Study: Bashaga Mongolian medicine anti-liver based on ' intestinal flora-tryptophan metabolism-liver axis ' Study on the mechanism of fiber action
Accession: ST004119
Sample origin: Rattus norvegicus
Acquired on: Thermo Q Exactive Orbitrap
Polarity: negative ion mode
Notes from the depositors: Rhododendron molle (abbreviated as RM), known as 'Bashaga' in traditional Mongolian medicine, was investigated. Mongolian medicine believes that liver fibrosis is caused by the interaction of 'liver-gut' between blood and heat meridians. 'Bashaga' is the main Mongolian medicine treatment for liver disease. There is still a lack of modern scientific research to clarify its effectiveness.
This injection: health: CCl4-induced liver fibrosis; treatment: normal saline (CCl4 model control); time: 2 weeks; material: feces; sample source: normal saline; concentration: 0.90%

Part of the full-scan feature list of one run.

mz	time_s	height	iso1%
651.078	714	3.9e4	-
505.263	717	1.4e5	-
353.200	717	1.1e5	-
511.274	717	7.1e4	-
651.253	717	3.8e4	-
199.911	719	2.2e4	-
517.226	721	1.1e5	-
587.828	721	1.1e5	-
145.051	721	4.7e4	-
188.903	723	8.4e4	-
757.781	723	6.1e4	-
206.949	723	4.0e4	-
603.462	723	2.1e4	-
365.903	725	1.9e5	-
382.221	725	8.0e4	-
620.835	725	7.5e4	-
698.909	725	7.3e4	-
465.304	725	4.8e4	-
598.854	725	4.4e4	-
211.026	725	4.3e4	-
119.024	725	4.2e4	-
818.729	725	2.5e4	-
186.030	725	2.2e4	-
160.014	725	2.1e4	-
120.019	725	2.1e4	-
149.986	725	2.0e4	-
109.933	725	1.9e4	-
220.948	727	3.9e5	-
249.892	727	3.5e5	-
502.850	727	1.3e5	-
118.926	727	1.2e5	-
645.836	727	1.0e5	-
356.956	727	7.0e4	-
362.714	727	6.1e4	-
133.998	727	5.0e4	-
487.874	727	4.7e4	-
927.738	727	4.6e4	-
815.791	727	4.4e4	-
169.999	727	3.3e4	-
318.925	727	2.5e4	-
450.880	730	9.8e4	-
190.937	730	4.8e4	-
155.035	730	4.5e4	-
131.035	730	4.2e4	-
611.888	730	3.9e4	-
207.914	730	3.7e4	-
143.035	730	1.9e4	-
403.903	732	1.1e5	-
195.905	732	1.1e5	-
535.858	732	7.9e4	-
305.926	732	5.8e4	-
511.310	732	5.2e4	-
236.979	732	5.1e4	-
513.876	732	4.6e4	-
258.943	732	3.8e4	-
161.009	734	4.5e5	-
197.906	734	2.8e5	-
218.906	734	2.3e5	-
241.899	734	1.9e5	-
148.969	734	1.6e5	-
107.955	734	1.3e5	-
639.841	734	1.3e5	-
996.740	734	1.3e5	-
390.904	734	1.2e5	-
147.962	734	1.2e5	-
573.858	734	1.1e5	-
417.873	734	1.0e5	-
146.971	734	7.8e4	-
572.851	734	7.1e4	-
658.835	734	5.9e4	-
243.995	734	5.7e4	-
240.902	734	5.7e4	-
244.001	734	3.6e4	-
158.035	734	3.2e4	-
124.954	734	2.8e4	-
167.035	734	2.5e4	-
145.015	734	2.5e4	-
657.829	734	2.5e4	-
232.940	734	2.5e4	-
404.925	734	2.3e4	-
244.896	736	4.7e5	-
182.918	736	4.2e5	-
226.909	736	3.5e5	-
911.764	736	3.1e5	-
106.003	736	2.8e5	-
169.015	736	2.4e5	-
142.923	736	2.3e5	-
137.009	736	2.1e5	-
186.905	736	2.0e5	-
326.834	736	2.0e5	-
115.915	736	2.0e5	-
184.914	736	1.7e5	-
118.926	736	1.7e5	-
196.026	736	1.5e5	-
121.998	736	1.5e5	-
228.904	736	1.5e5	-
328.052	736	1.4e5	-
356.047	736	1.4e5	-
132.019	736	1.2e5	-
121.003	736	1.2e5	-
421.226	736	1.2e5	-
116.024	736	1.2e5	-
139.928	736	1.1e5	-
146.035	736	1.0e5	-
218.876	736	8.8e4	-
140.024	736	8.3e4	-
672.805	736	7.9e4	-
346.930	736	7.7e4	-
117.019	736	7.0e4	-
109.998	736	6.2e4	-
593.478	736	5.1e4	-
172.014	736	3.0e4	-
397.226	736	2.8e4	-
273.873	736	2.7e4	-
231.949	736	2.6e4	-
187.941	736	2.5e4	-
176.046	736	2.4e4	-
207.102	736	2.2e4	-
154.040	736	2.2e4	-
145.998	736	2.1e4	-
126.904	738	4.8e5	-
247.899	738	2.2e5	-
243.886	738	1.7e5	-
243.889	738	1.5e5	-
580.989	738	1.4e5	-
199.025	738	1.2e5	-
144.019	738	1.1e5	-
146.959	738	1.1e5	-
519.242	738	7.9e4	-
146.960	738	7.0e4	-
245.881	738	6.3e4	-
730.814	738	6.0e4	-
266.043	738	5.6e4	-
143.921	738	5.4e4	-
100.925	738	5.0e4	-
114.008	738	4.1e4	-
243.797	738	3.4e4	-
136.969	738	2.6e4	-
826.786	740	4.1e5	-
250.892	740	1.8e5	-
475.881	740	1.3e5	-
203.020	740	1.2e5	-
199.901	740	1.2e5	-
245.889	740	9.6e4	-
150.990	740	8.4e4	-
488.881	740	7.8e4	-
171.030	740	7.7e4	-
149.987	740	5.8e4	-
237.839	740	5.4e4	-
146.918	740	3.8e4	-
383.189	742	2.2e5	-
141.020	742	1.6e5	-
198.904	742	1.2e5	-
235.843	742	1.2e5	-
187.025	742	1.1e5	-
175.025	742	9.5e4	-
598.516	742	7.9e4	-
109.003	742	7.5e4	-
197.010	742	7.5e4	-
118.003	742	6.8e4	-
378.157	742	6.0e4	-
180.890	742	5.8e4	-
809.795	742	5.4e4	-
115.926	742	3.5e4	-
164.009	742	3.1e4	-
147.969	742	3.0e4	-
603.462	742	2.6e4	-
147.013	742	2.6e4	-
171.019	742	2.3e4	-
243.894	745	3.1e5	-
578.973	745	1.7e5	-
303.884	745	1.5e5	-
580.970	745	1.3e5	-
605.479	745	9.7e4	-
560.859	745	9.1e4	-
107.024	745	7.1e4	-
842.758	745	6.8e4	-
655.789	745	6.5e4	41
622.851	745	4.3e4	-
582.946	745	2.9e4	-
193.929	745	2.7e4	-
148.014	745	2.5e4	-
157.900	747	5.3e4	-
194.010	747	4.9e4	-
245.022	747	1.8e4	-
469.886	749	2.6e5	-
145.918	749	7.7e4	-
161.939	749	6.2e4	-
581.526	749	2.4e4	-
147.019	749	2.1e4	-
115.915	751	2.2e5	-
541.816	751	1.4e5	-
328.830	751	1.0e5	-
467.410	751	8.7e4	-
698.910	751	6.8e4	-
163.917	751	5.9e4	-
818.731	751	5.2e4	-
230.986	751	2.6e4	-
705.812	751	2.5e4	-
654.789	753	4.0e5	-
